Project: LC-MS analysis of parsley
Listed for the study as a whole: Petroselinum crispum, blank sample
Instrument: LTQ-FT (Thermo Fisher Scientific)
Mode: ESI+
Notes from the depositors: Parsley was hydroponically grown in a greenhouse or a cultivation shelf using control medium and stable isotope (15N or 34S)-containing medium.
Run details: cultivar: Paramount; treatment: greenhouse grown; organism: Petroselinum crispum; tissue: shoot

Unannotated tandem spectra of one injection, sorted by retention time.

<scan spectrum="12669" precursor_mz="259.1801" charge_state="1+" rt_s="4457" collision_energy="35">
<m_z>144.0408 161.0455 242.1337</m_z>
<abundance>1000 609 378</abundance>
</scan>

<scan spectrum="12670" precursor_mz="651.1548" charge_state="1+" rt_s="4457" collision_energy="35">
<m_z>271.0536 519.0664 564.9588</m_z>
<abundance>1000 643 55</abundance>
</scan>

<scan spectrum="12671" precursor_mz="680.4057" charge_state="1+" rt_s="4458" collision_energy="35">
<m_z>207.0765 208.1102 219.0329 220.1602 234.8780 251.0293 252.0106 263.0402 264.1072 278.8392 280.0045 286.1702 294.9474 296.0269 301.1199 307.2012 322.9832 323.9666 338.8898 350.7512 352.1675 366.9635 367.9330 382.9436 409.0938 410.9178 413.6618 454.8835 463.1804 549.1719 595.2080 603.6898 644.0884 644.9680 645.9380</m_z>
<abundance>217 55 148 43 359 331 47 181 67 259 88 77 103 74 1000 48 176 98 56 70 46 338 143 68 42 135 51 78 86 496 52 61 61 226 141</abundance>
</scan>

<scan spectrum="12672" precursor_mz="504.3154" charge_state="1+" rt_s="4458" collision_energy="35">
<m_z>186.8695 215.1289 226.9641 232.9833 272.1757 292.9746 307.2980 312.1627 325.1245 345.1374 356.1694 359.0437 379.0284 428.3770 459.7921 468.0529 469.2434 486.0590 486.8332 487.5517</m_z>
<abundance>43 139 40 147 46 42 170 46 1000 47 47 51 99 102 40 42 273 267 655 58</abundance>
</scan>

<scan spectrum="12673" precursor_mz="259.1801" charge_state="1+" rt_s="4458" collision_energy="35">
<m_z>143.9815 145.0058 160.9930 161.9379 243.2224</m_z>
<abundance>649 1000 357 605 668</abundance>
</scan>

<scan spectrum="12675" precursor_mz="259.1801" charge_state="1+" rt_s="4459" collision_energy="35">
<m_z>144.0177 160.9914 242.1911</m_z>
<abundance>1000 605 335</abundance>
</scan>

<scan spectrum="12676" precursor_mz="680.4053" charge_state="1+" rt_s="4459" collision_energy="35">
<m_z>206.9846 208.0134 218.9642 220.1441 234.9806 236.0972 237.1384 251.0366 252.0889 263.0664 264.0601 265.1204 278.9965 294.8088 296.0395 301.1272 307.0319 322.2961 322.9275 323.9854 338.8350 350.7224 366.9905 367.9147 382.8159 410.9540 412.8533 454.8893 455.9410 505.1552 549.0896 573.1127 595.1032 644.5229 645.3448 645.9946</m_z>
<abundance>276 106 211 76 358 60 74 456 127 234 68 57 237 172 64 1000 94 57 304 159 92 99 395 118 84 229 115 153 81 80 496 79 64 275 306 149</abundance>
</scan>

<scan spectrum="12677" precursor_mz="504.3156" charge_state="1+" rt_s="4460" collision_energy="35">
<m_z>184.8058 204.0747 233.1402 269.1929 307.0999 325.2078 462.1565 469.1218 476.1787 486.0655 486.8909 487.5311</m_z>
<abundance>50 48 219 57 194 1000 58 255 53 497 706 40</abundance>
</scan>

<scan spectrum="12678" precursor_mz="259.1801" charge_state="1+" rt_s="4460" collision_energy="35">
<m_z>144.0284 145.0061 160.9726 162.0121 242.2736 243.1658</m_z>
<abundance>632 1000 347 583 73 627</abundance>
</scan>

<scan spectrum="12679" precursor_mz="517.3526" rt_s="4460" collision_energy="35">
<m_z>242.1880 255.0972 259.2229 271.0217 309.1554 323.2101 437.2197 443.0237 487.0184 499.1815</m_z>
<abundance>43 46 1000 44 42 76 43 52 52 176</abundance>
</scan>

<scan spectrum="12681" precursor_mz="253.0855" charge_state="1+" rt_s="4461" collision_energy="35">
<m_z>129.0300 151.0109 151.9957 185.1273 197.0780 225.0499 235.0108 238.1175 239.1201</m_z>
<abundance>97 1000 48 50 44 120 43 164 42</abundance>
</scan>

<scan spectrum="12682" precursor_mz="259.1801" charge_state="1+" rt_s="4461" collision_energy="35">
<m_z>144.0222 160.9551 242.1335</m_z>
<abundance>1000 625 361</abundance>
</scan>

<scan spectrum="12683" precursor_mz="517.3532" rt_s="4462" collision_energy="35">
<m_z>196.8543 250.7224 259.2213 271.1602 287.2801 323.0920 331.9537 338.2253 346.3364 385.0427 395.4145 399.0861 411.1740 427.0915 443.2687 457.3633 474.2551 487.1340 499.2725</m_z>
<abundance>53 66 1000 75 45 58 44 41 45 66 53 58 58 62 92 72 47 53 345</abundance>
</scan>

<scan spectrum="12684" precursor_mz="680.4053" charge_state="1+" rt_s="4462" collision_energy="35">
<m_z>209.0093 219.0892 220.0154 221.0702 234.9761 236.2901 251.0098 252.0434 253.0056 263.2137 264.1118 265.0050 279.0374 280.1450 280.8496 296.2658 296.9395 301.1734 302.1271 307.8369 308.9340 323.0159 324.1423 326.8989 340.9629 366.9491 367.9973 369.1449 378.7338 396.2325 427.1524 550.2045 595.8842 646.1456 647.0096 664.2994</m_z>
<abundance>403 221 140 194 621 199 275 240 342 269 315 408 289 188 242 210 198 1000 887 132 283 137 141 177 186 891 348 321 140 177 140 549 131 542 581 196</abundance>
</scan>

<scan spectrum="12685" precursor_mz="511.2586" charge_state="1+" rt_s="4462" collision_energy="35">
<m_z>195.1191 253.1406 254.0183 267.1919 269.2057 279.2883 297.1643 307.2314 311.0400 314.9681 343.1476 347.0700 349.2130 351.2179 353.2919 365.2772 379.1671 381.1658 391.2492 395.2903 411.0819 431.4777 435.4348 436.9641 438.7230 441.3365 451.3516 453.2355 465.4500 467.3962 475.5486 477.1968 479.3444 493.1579 494.2840 495.3219</m_z>
<abundance>281 403 457 167 565 205 454 322 266 270 541 448 169 519 254 594 540 446 207 354 309 372 534 567 300 207 735 1000 419 316 247 282 253 521 213 186</abundance>
</scan>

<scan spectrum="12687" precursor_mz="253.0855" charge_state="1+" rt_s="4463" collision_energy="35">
<m_z>128.9935 150.9404 166.9552 197.0988 225.1637 238.0558</m_z>
<abundance>136 1000 52 57 76 237</abundance>
</scan>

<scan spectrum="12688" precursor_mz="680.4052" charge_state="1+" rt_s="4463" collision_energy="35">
<m_z>191.0475 192.0602 206.9424 209.0525 218.9605 220.0924 220.9504 234.9870 236.8087 251.2396 252.0989 253.0615 263.1963 264.0528 265.0739 279.1378 295.8255 301.1677 302.1946 309.0447 322.9790 324.0294 325.0519 351.9861 366.8932 367.9384 368.9177 411.0968 412.1848 454.1940 454.9535 456.2076 550.0597 645.8633 647.0944 664.6196</m_z>
<abundance>322 205 362 295 431 217 338 714 338 402 655 652 265 462 335 356 238 935 1000 385 616 402 222 241 634 396 295 301 280 190 195 220 801 729 889 217</abundance>
</scan>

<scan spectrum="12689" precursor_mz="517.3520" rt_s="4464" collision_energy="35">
<m_z>239.2616 254.0494 255.1880 259.1260 270.9363 305.2122 323.1198 325.2383 357.0848 417.4203 443.7639 446.3745 482.2971 485.0962 499.4396</m_z>
<abundance>45 43 55 1000 87 52 57 60 43 40 47 49 47 70 199</abundance>
</scan>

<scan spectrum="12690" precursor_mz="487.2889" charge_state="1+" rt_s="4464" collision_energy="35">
<m_z>139.1524 165.1087 184.8822 211.2614 234.0617 238.2705 249.1224 269.0296 271.0509 273.1599 278.0950 283.3025 291.2480 297.2333 303.3174 307.1443 309.3636 325.2324 352.3122 355.0219 355.6672 357.0739 366.1996 371.2642 377.1501 395.4652 397.4469 400.7695 413.0937 420.0831 429.1482 431.2597 441.1198 442.4015 448.8524 469.3138</m_z>
<abundance>51 130 70 61 108 64 97 81 219 121 85 80 92 71 146 64 80 260 150 78 174 61 58 133 88 334 169 67 129 351 141 242 91 190 104 1000</abundance>
</scan>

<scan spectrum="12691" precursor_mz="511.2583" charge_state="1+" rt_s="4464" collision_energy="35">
<m_z>176.9827 204.8257 205.7721 221.1859 222.9733 239.0998 253.0011 279.1372 281.2730 284.1751 295.1428 305.1768 310.9404 313.1455 325.0982 330.9927 337.2430 341.8333 345.1819 365.1715 378.9590 408.3768 411.1974 421.3840 423.4381 429.3668 437.3862 440.5191 451.1136 455.5312 465.3142 467.5600 476.3752 479.3098 493.2735 502.0898</m_z>
<abundance>60 60 63 49 56 45 453 49 94 72 75 85 77 60 129 63 309 170 108 115 77 79 170 77 137 67 410 107 295 125 140 66 49 67 1000 116</abundance>
</scan>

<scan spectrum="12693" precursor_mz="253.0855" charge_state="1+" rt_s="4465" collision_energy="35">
<m_z>129.0367 151.0209 197.1385 225.1323 235.1091 238.1618</m_z>
<abundance>106 1000 73 106 70 153</abundance>
</scan>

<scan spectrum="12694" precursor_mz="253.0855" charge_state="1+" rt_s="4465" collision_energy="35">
<m_z>129.0329 130.0189 151.0032 151.8920 167.1058 197.1909 198.2070 210.0932 225.1913 226.0826 236.0010 238.0769 239.1279</m_z>
<abundance>124 55 1000 322 42 58 44 51 90 86 104 127 95</abundance>
</scan>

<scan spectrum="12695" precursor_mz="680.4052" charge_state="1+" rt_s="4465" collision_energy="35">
<m_z>193.1243 207.9560 209.0942 218.8634 219.9313 221.0904 234.9633 235.9396 237.1553 251.0566 252.1415 253.1870 262.9673 264.9410 278.8659 279.9053 280.8126 301.1223 302.0781 323.0742 323.9333 325.0020 340.7466 352.9207 367.1234 368.1159 369.1306 384.8587 396.7679 410.8400 413.2899 427.3760 454.7498 550.1335 646.5901 647.2445</m_z>
<abundance>149 296 422 347 357 753 680 306 375 192 482 744 331 271 274 237 247 792 845 451 270 408 204 225 400 449 650 245 220 333 185 162 310 515 1000 282</abundance>
</scan>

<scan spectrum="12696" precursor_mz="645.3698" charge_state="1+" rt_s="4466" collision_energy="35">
<m_z>211.1903 271.1766 295.2601 311.1606 323.1661 325.0999 327.0931 351.1998 367.1768 375.7265 381.3373 385.4351 397.2210 405.4148 415.2046 427.3341 457.1008 479.3691 481.0892 509.5449 533.5433 543.0756 555.2861 556.1801 557.6548 563.8995 567.7147 571.6011 572.8769 583.3630 587.5020 599.4806 611.7324 627.3040 628.4142 630.2610</m_z>
<abundance>136 165 390 326 404 668 447 440 145 126 144 279 240 268 165 326 134 232 271 440 126 239 203 336 184 551 155 191 165 191 480 351 558 1000 213 203</abundance>
</scan>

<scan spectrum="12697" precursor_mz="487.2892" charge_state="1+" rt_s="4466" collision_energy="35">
<m_z>165.0227 189.1747 197.0153 212.0996 215.1885 227.1129 291.3027 295.1938 299.3622 311.3720 315.0985 320.1184 322.8636 325.6638 341.2217 343.2736 353.0605 357.3681 360.6963 362.0171 391.1494 397.1316 399.2519 410.2165 430.9228 433.4077 441.2167 442.9835 445.7745 454.8244 457.4789 468.6812 469.2845 470.1400</m_z>
<abundance>111 61 50 80 87 50 54 101 43 52 54 68 74 78 73 111 61 77 74 46 74 117 55 106 48 162 140 48 52 51 57 176 1000 54</abundance>
</scan>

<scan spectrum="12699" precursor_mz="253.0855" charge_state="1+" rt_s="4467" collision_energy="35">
<m_z>129.0567 129.9482 150.9367 152.0322 162.0325 176.0143 197.0234 210.0847 218.0868 225.1535 226.0938 236.0406 237.9807 239.1368</m_z>
<abundance>95 62 1000 434 42 56 49 76 42 59 85 112 113 108</abundance>
</scan>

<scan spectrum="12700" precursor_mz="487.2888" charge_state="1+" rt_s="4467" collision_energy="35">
<m_z>192.9189 212.8934 233.1629 245.0177 248.9217 251.1058 254.9848 269.1660 282.1447 295.1030 311.1198 321.3822 325.3233 333.2363 343.1537 353.1988 357.1722 367.2320 373.2360 375.1582 382.9881 387.3454 395.0128 399.2047 409.0066 413.3051 425.3459 429.6950 431.0688 433.3285 441.2965 453.2000 458.7839 469.3284 470.1729 472.2333</m_z>
<abundance>82 117 117 326 173 360 391 140 117 181 418 92 570 82 140 112 103 115 204 251 111 77 94 531 82 209 88 99 310 226 511 162 152 1000 293 109</abundance>
</scan>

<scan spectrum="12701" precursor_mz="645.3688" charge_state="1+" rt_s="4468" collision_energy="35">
<m_z>209.8916 230.8759 275.2023 313.0281 325.2128 327.3572 330.9460 358.1204 367.1093 383.1550 403.1082 407.3985 418.2764 425.1561 439.0359 445.1854 455.4498 473.3862 483.2506 491.1096 513.9848 515.0731 519.0045 523.5997 526.2737 533.2237 557.5960 561.5838 565.5860 578.8325 581.2504 587.3477 613.3643 626.6523 627.3989 635.7457</m_z>
<abundance>181 239 468 734 229 214 404 191 294 218 192 179 542 217 264 226 436 280 331 680 234 242 229 617 267 178 604 408 440 852 588 191 1000 229 701 306</abundance>
</scan>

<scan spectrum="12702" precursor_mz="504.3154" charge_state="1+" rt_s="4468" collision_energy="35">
<m_z>271.1510 301.1896 305.2688 326.3459 343.2706 401.1320 405.1567 431.3031 445.4028 447.3857 460.2297 461.2991 487.3329 488.7097</m_z>
<abundance>42 1000 41 198 70 72 106 49 100 54 51 78 220 93</abundance>
</scan>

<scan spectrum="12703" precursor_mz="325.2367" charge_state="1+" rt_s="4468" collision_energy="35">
<m_z>134.9839 149.0709 205.2172 215.1792 217.1370 233.0918 235.2134 251.2163 268.1623 269.2285 307.2759</m_z>
<abundance>49 59 57 397 40 1000 64 106 373 490 250</abundance>
</scan>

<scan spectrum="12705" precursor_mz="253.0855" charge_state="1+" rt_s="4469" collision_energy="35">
<m_z>128.9532 150.9974 151.9254 210.0900 225.0057 226.1087 236.0659 238.0905 239.0680 253.0888</m_z>
<abundance>20 196 59 15 17 13 11 28 19 1000</abundance>
</scan>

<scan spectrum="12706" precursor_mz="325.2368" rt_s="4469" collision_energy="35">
<m_z>135.0737 215.1939 233.1914 235.2810 251.2123 268.1631 269.1583 307.1956</m_z>
<abundance>51 357 1000 56 93 380 562 292</abundance>
</scan>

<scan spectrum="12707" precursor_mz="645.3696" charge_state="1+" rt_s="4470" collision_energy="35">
<m_z>191.1639 197.0557 207.1779 215.7881 232.2586 284.0733 339.3163 353.0222 371.3846 385.1981 391.0905 394.2233 400.8996 409.7509 427.6559 429.2385 460.8658 467.6628 481.2844 514.8705 531.1885 533.3806 557.0935 567.4549 570.4068 573.6251 583.4840 599.3890 601.3425 610.0933 613.5775 619.7460 626.9686 627.7501 629.7982 636.4075</m_z>
<abundance>288 163 237 331 162 248 182 163 129 212 148 245 155 300 215 231 204 139 405 138 581 244 221 357 123 226 248 291 131 180 308 470 1000 368 202 214</abundance>
</scan>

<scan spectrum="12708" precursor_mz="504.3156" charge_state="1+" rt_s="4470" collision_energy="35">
<m_z>301.0940 326.2586 345.0632 431.1126 461.4319 486.1645 487.3561</m_z>
<abundance>1000 177 75 47 45 52 86</abundance>
</scan>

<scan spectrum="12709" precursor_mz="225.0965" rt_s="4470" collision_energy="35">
<m_z>104.8742 136.9842 146.9674 162.9445 165.0877 167.0284 169.0690 179.1407 181.2179 183.0473 184.0743 189.0667 196.1037 197.0621 207.0298 208.1009 209.1262</m_z>
<abundance>71 65 125 50 194 72 46 193 57 161 341 183 54 229 1000 82 219</abundance>
</scan>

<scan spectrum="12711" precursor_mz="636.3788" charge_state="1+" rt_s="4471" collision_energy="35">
<m_z>190.9930 202.8920 207.0227 219.0536 234.9688 236.9379 251.0590 263.0349 271.2040 279.0049 294.8162 307.2059 322.4012 323.0175 338.8658 350.9331 365.1813 366.4279 367.1223 381.2650 409.2381 410.2108 410.9496 413.0336 438.2850 457.0461 470.7349 478.4557 482.6624 492.4136 511.1606 529.1292 558.6816 600.5737 601.1977 618.2156</m_z>
<abundance>627 50 340 367 893 54 1000 593 63 488 135 143 87 696 247 169 92 78 537 65 45 47 272 186 56 49 82 43 67 58 41 101 179 622 580 47</abundance>
</scan>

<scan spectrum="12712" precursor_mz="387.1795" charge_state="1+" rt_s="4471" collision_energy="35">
<m_z>119.0009 126.9712 135.0501 136.9571 172.0708 203.1339 205.0954 221.1866 223.2046 233.0500 244.9689 255.0428 263.0948 265.0728 281.1208 297.0956 313.2116 327.3474 340.3740 351.3195 355.1969 356.0949 357.1962 368.2561 369.2800 370.0479 372.4422 378.1713</m_z>
<abundance>454 284 52 108 53 91 42 53 122 174 190 148 547 285 1000 59 43 42 161 79 97 45 86 130 553 129 53 46</abundance>
</scan>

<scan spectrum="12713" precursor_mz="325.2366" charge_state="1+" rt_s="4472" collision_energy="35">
<m_z>121.0333 135.0065 205.1787 215.1039 233.1927 235.1803 251.0621 267.1137 268.1327 269.1609 307.2561</m_z>
<abundance>41 59 57 388 1000 62 77 43 510 666 307</abundance>
</scan>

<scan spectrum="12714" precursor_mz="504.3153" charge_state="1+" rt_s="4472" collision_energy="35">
<m_z>301.0842 308.3221 326.2188 375.0315 388.8195 393.2247 401.1165 447.2996 487.3013 487.9672</m_z>
<abundance>1000 46 213 68 53 61 75 108 363 277</abundance>
</scan>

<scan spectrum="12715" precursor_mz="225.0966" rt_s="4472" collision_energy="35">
<m_z>104.9194 133.0747 147.1128 164.8440 167.1326 169.0157 179.0527 183.0146 183.9523 189.0814 197.1038 207.0737 208.2532 209.1155 210.1443</m_z>
<abundance>77 46 99 86 48 62 191 154 267 113 149 1000 143 114 63</abundance>
</scan>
